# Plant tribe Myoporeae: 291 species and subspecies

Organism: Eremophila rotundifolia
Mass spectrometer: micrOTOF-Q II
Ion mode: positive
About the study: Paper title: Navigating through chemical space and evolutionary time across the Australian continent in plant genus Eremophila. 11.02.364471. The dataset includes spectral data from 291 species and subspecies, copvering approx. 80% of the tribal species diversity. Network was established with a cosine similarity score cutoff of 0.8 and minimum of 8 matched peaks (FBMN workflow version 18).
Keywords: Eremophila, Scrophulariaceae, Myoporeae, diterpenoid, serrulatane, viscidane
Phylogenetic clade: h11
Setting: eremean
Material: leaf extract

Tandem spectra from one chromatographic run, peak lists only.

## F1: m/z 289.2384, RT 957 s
- Tall (20-100%): 81.070, 91.054, 93.071, 95.084, 105.068, 119.085, 133.101, 145.100, 147.117, 187.146

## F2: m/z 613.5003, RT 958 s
- Tall (20-100%): 133.099, 135.116, 289.253, 290.255
- Medium (5-20%): 81.069, 137.131, 155.144, 271.250, 289.354, 317.227

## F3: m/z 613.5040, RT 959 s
- Tall (20-100%): 135.115, 289.252
- Medium (5-20%): 81.067, 133.101, 137.131, 155.140, 290.257
- Short (0-5%): 93.069, 291.264, 307.266

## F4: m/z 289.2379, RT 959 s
- Tall (20-100%): 81.068, 91.054, 93.069, 95.085, 105.070, 107.086, 133.100, 145.101, 159.116, 187.148

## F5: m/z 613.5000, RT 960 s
- Tall (20-100%): 135.113, 289.251
- Medium (5-20%): 133.102, 137.129, 155.142, 159.112, 271.238, 290.252, 291.249, 431.300

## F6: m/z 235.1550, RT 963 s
- Tall (20-100%): 69.069, 81.068, 83.085, 91.055, 93.070, 107.085, 119.085, 133.099, 153.089, 179.104

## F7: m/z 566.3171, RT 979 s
- Tall (20-100%): 151.075, 233.153
- Medium (5-20%): 81.074, 151.107, 171.065, 189.151, 217.065, 217.097, 231.126, 234.147

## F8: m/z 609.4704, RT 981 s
- Tall (20-100%): 81.071, 123.117, 193.159, 287.237, 305.245, 573.463, 574.470, 591.483, 592.462
- Medium (5-20%): 357.279

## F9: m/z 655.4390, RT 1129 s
- Tall (20-100%): 301.215
- Medium (5-20%): 131.107, 133.099, 302.217, 303.223, 304.246, 319.231, 320.230, 335.220, 336.247

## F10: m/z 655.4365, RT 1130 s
- Tall (20-100%): 301.216, 302.215, 319.228
- Medium (5-20%): 117.063, 131.085, 133.095, 303.230, 318.257, 320.221, 621.429

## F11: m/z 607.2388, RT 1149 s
- Tall (20-100%): 109.103, 304.245, 458.832, 547.229, 591.453

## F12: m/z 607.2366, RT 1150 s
- Tall (20-100%): 257.232, 457.420, 547.227, 547.428, 572.528, 603.767

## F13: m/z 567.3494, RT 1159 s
- Tall (20-100%): 165.057, 247.131, 303.229
- Medium (5-20%): 133.100, 149.095, 166.069, 229.125, 248.132, 248.161, 304.230

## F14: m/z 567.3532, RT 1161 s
- Tall (20-100%): 121.102, 165.055, 247.133, 248.134, 303.236
- Medium (5-20%): 91.049, 93.064, 133.099, 229.122, 304.238

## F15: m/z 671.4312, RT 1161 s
- Tall (20-100%): 291.234, 317.209, 318.213, 319.223, 335.219, 653.441
- Medium (5-20%): 273.246, 320.222, 336.232, 654.449

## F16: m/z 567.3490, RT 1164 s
- Tall (20-100%): 165.054, 247.132, 248.136
- Medium (5-20%): 91.051, 121.100, 133.099, 133.122, 153.127, 229.125, 303.231

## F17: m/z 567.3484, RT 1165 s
- Tall (20-100%): 165.054, 247.132
- Medium (5-20%): 121.102, 133.100, 153.127, 229.117, 248.132, 303.226
- Short (0-5%): 181.090, 265.136

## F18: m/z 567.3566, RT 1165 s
- Tall (20-100%): 165.055, 247.131
- Medium (5-20%): 121.102, 133.100, 181.084, 248.135, 303.230
- Short (0-5%): 123.042, 166.056, 229.133

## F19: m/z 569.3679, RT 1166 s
- Tall (20-100%): 165.054, 247.132, 248.136
- Medium (5-20%): 121.101, 133.102, 166.059, 181.085, 265.145, 303.233, 569.363

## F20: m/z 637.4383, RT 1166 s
- Tall (20-100%): 131.085
- Medium (5-20%): 133.104, 171.065, 199.057, 217.066, 235.131, 299.202, 301.216, 303.233, 467.317

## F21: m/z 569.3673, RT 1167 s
- Tall (20-100%): 121.102, 165.054, 181.086, 247.132, 248.133
- Medium (5-20%): 122.101, 133.099, 135.116, 229.118, 303.228

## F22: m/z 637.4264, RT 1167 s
- Tall (20-100%): 131.085, 217.069, 301.216, 303.228
- Medium (5-20%): 133.110, 153.052, 235.131, 467.322, 467.387, 468.315

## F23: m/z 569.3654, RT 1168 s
- Tall (20-100%): 121.099, 165.054, 181.086, 247.132
- Medium (5-20%): 135.119, 183.063, 248.134, 259.236, 305.247, 569.370

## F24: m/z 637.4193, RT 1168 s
- Tall (20-100%): 131.085, 133.099, 217.066, 281.132, 301.213, 303.240
- Medium (5-20%): 153.047, 467.315, 468.318, 468.357

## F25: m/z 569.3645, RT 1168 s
- Tall (20-100%): 165.053, 247.134
- Medium (5-20%): 121.100, 133.100, 181.090, 248.141, 265.148, 287.239, 303.232, 304.239

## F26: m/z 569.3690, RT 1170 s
- Tall (20-100%): 165.057, 183.063, 247.131, 248.134
- Medium (5-20%): 121.103, 181.086, 229.124, 265.146, 287.239, 467.312

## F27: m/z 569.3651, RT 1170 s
- Tall (20-100%): 165.054, 181.087, 247.133
- Medium (5-20%): 121.100, 183.066, 248.134, 259.242, 265.143, 287.230, 569.357

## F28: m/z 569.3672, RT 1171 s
- Tall (20-100%): 165.054, 247.132
- Medium (5-20%): 121.102, 133.099, 181.089, 183.068, 229.130, 248.133, 265.142, 287.241

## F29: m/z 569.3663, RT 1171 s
- Tall (20-100%): 165.053, 181.088, 247.134, 248.137, 265.142
- Medium (5-20%): 121.100, 183.065, 229.119, 259.238, 287.234

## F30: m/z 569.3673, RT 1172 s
- Tall (20-100%): 165.054, 247.134, 248.139
- Medium (5-20%): 83.049, 121.102, 181.084, 183.065, 229.125, 265.140, 287.234
